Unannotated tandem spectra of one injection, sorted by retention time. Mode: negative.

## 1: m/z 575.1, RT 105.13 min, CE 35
457.3, 34
487.0, 21
501.2, 179
519.2, 45
531.1, 1000

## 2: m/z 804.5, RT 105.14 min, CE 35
475.2, 42
658.6, 38
755.4, 20
758.7, 248
759.6, 1000
761.2, 25
775.7, 27
777.1, 29
782.0, 40

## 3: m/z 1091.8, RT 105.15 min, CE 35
558.0, 65
713.8, 75
715.7, 59
759.6, 56
778.7, 180
893.8, 35
945.6, 159
958.2, 92
999.4, 51
1001.3, 81
1002.3, 73
1044.6, 142
1045.7, 1000
1047.0, 169
1048.4, 28

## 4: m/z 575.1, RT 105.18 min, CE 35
457.3, 32
501.1, 166
519.2, 42
531.1, 1000

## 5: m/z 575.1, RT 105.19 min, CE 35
410.8, 25
430.1, 57
485.8, 26
486.9, 95
501.3, 167
502.3, 274
519.1, 32
520.3, 100
529.3, 21
531.1, 687
532.2, 1000
532.8, 89
548.4, 29
549.5, 24
552.7, 30
557.3, 20
558.6, 36

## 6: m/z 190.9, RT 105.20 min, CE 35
146.8, 1000

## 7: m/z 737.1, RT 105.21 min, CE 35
300.2, 58
454.3, 66
546.0, 52
591.1, 1000
591.9, 51
607.1, 35
629.1, 51
631.2, 60
644.6, 54
646.7, 674
647.6, 208
649.4, 121
660.6, 35
662.8, 355
663.7, 319
669.6, 39
675.6, 52
677.7, 35
682.7, 55
690.5, 165
691.4, 140
692.8, 235
693.8, 66
700.2, 50
706.1, 58
713.2, 35
714.5, 85
718.9, 200

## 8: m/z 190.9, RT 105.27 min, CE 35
146.9, 1000

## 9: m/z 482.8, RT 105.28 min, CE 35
191.0, 22
336.9, 1000
394.1, 26
394.8, 22
408.8, 43
431.3, 20
435.5, 68
437.1, 65
438.7, 153
439.7, 44
456.2, 40
460.2, 86
461.7, 21
463.9, 52
464.9, 26
473.5, 57

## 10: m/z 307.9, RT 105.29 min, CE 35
217.8, 20
263.8, 1000
289.7, 99

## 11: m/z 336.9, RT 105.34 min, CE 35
146.9, 155
190.9, 1000
262.9, 83
290.9, 31
292.8, 626

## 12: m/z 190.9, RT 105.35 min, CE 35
146.9, 1000

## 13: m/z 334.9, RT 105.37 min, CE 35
145.0, 72
146.8, 66
188.9, 418
190.9, 345
246.9, 23
261.0, 92
288.9, 68
290.8, 1000
292.2, 25
306.3, 26
308.8, 68
313.1, 27
316.8, 35
322.8, 26

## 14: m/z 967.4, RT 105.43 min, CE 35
731.6, 68
820.6, 281
821.8, 150
832.6, 264
842.7, 65
861.5, 156
862.3, 281
864.9, 49
877.5, 335
878.7, 131
895.3, 122
906.5, 91
914.4, 94
921.4, 37
923.1, 342
926.4, 140
938.6, 344
939.5, 164
944.2, 85
948.9, 1000
952.6, 82

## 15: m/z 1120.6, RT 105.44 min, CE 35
928.8, 259
939.2, 79
943.4, 94
973.6, 86
974.6, 226
991.1, 391
1002.9, 115
1014.4, 680
1030.5, 678
1052.5, 1000
1062.9, 171
1074.3, 537
1077.4, 64
1098.0, 39

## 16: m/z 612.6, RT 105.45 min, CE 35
320.8, 192
467.0, 438
508.2, 151
519.8, 135
521.8, 403
522.8, 551
527.8, 114
536.8, 207
537.8, 309
541.8, 134
547.0, 187
550.8, 172
554.8, 152
562.0, 252
565.8, 227
566.7, 321
567.9, 383
568.8, 1000
569.5, 507
575.0, 351
576.9, 163
578.1, 562
583.3, 303
585.9, 146
590.7, 179
591.7, 390
594.3, 597
603.7, 167

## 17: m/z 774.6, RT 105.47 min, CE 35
482.9, 315
554.9, 98
607.2, 89
609.7, 314
623.4, 22
628.5, 1000
657.0, 39
662.5, 314
684.1, 360
697.7, 405
700.8, 436
712.4, 31
718.9, 45
720.9, 78
727.7, 287
728.8, 73
729.8, 28
730.6, 181
739.0, 56
745.3, 62
746.6, 114
756.8, 463

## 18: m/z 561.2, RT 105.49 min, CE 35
335.5, 43
376.9, 33
401.9, 74
414.1, 91
415.7, 80
418.7, 39
470.9, 344
471.6, 87
476.8, 52
481.2, 66
486.6, 106
488.0, 174
494.4, 138
498.9, 148
500.0, 113
503.7, 121
506.6, 92
514.9, 80
516.7, 1000
517.7, 570
530.1, 142
531.0, 139
532.0, 35
533.7, 112
538.3, 58
539.6, 604
543.2, 361
546.1, 52

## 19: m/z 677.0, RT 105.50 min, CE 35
382.7, 181
497.9, 178
525.9, 262
530.9, 417
540.7, 339
541.6, 177
586.2, 230
587.8, 555
591.7, 427
592.9, 240
602.7, 751
603.7, 257
604.4, 143
605.7, 153
606.5, 443
615.1, 212
621.4, 209
631.0, 152
631.7, 315
632.5, 335
633.5, 1000
646.0, 347
646.8, 190
657.9, 378
658.8, 680
662.1, 457
662.7, 149
663.7, 661

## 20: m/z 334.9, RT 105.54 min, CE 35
146.9, 54
156.0, 22
189.0, 407
191.0, 278
261.1, 104
289.0, 35
290.9, 1000
294.0, 37
306.4, 23
308.3, 31
309.0, 75
315.1, 51
316.8, 52
317.9, 34
331.9, 22

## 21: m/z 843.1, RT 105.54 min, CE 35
605.7, 52
629.7, 156
697.6, 1000
741.3, 57
751.4, 65
752.6, 477
753.6, 577
754.5, 70
755.8, 373
758.8, 62
759.6, 93
766.6, 218
769.5, 391
770.8, 333
771.8, 111
780.8, 47
782.1, 109
782.9, 39
785.2, 195
796.7, 260
797.5, 49
799.6, 191
806.4, 197
814.2, 467
820.3, 370
823.5, 149
824.7, 44
829.1, 65

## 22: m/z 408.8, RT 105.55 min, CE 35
318.9, 22
320.9, 43
334.9, 20
352.8, 36
362.9, 164
364.8, 1000
365.7, 23
367.0, 32
378.8, 53
380.7, 53
386.5, 48
390.8, 39
391.9, 30
393.1, 25
395.4, 44
400.3, 21

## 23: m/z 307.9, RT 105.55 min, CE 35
220.0, 27
263.3, 142
263.9, 1000
278.0, 32
289.8, 188
294.0, 24
295.2, 32

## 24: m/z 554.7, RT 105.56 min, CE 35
395.0, 46
403.1, 64
408.9, 141
420.8, 60
422.3, 42
436.9, 44
457.0, 33
464.1, 43
464.7, 33
468.6, 67
480.7, 1000
482.8, 33
483.9, 39
484.9, 72
493.6, 38
498.5, 232
508.6, 104
509.9, 190
510.7, 96
511.6, 38
517.4, 118
519.3, 86
524.8, 33
531.6, 90
532.4, 143
533.3, 91
536.8, 81
545.7, 44

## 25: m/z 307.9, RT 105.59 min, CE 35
217.8, 37
235.8, 37
263.9, 1000
285.6, 22
289.8, 179

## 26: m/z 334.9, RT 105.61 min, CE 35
145.0, 22
158.1, 27
173.2, 58
188.9, 389
190.8, 611
203.0, 63
218.9, 32
246.9, 27
261.0, 142
262.9, 28
288.7, 168
290.8, 1000
304.0, 44
309.0, 43
311.3, 48
312.7, 59
316.6, 158
317.8, 38
320.2, 47

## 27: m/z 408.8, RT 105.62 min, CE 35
274.0, 30
332.7, 28
333.8, 52
334.9, 132
353.0, 38
362.9, 176
364.2, 146
364.9, 1000
376.9, 48
378.6, 128
380.9, 32
382.8, 29
386.0, 30
390.8, 104
393.8, 52
400.3, 38

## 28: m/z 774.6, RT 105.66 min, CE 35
336.9, 263
422.1, 103
482.8, 130
613.7, 113
626.8, 106
628.6, 865
639.9, 363
647.5, 238
653.9, 242
668.5, 161
683.4, 165
684.8, 227
685.9, 266
690.9, 135
696.3, 244
698.9, 110
700.7, 269
702.1, 85
712.4, 88
728.7, 245
730.6, 530
733.2, 255
737.7, 153
749.7, 825
750.8, 152
756.7, 1000
760.5, 485
762.9, 558

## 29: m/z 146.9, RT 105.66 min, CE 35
102.9, 1000

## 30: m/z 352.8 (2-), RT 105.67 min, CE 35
161.1, 29
190.9, 78
218.8, 25
221.1, 93
262.8, 990
264.9, 166
267.2, 35
278.9, 25
280.9, 47
290.9, 48
292.1, 22
307.0, 31
309.0, 271
312.1, 102
316.1, 50
317.4, 27
320.9, 21
322.7, 106
324.7, 24
327.0, 48
331.0, 28
334.8, 1000
335.6, 96
338.7, 21
339.8, 66
340.6, 37
344.4, 55
352.9, 180

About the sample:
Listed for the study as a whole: Petroselinum crispum, blank sample
MS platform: LTQ-FT (Thermo Fisher Scientific)
Run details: cultivar: Paramount; treatment: cultivation shelf grown; tissue: root; organism: Petroselinum crispum
Title: LC-MS analysis of parsley
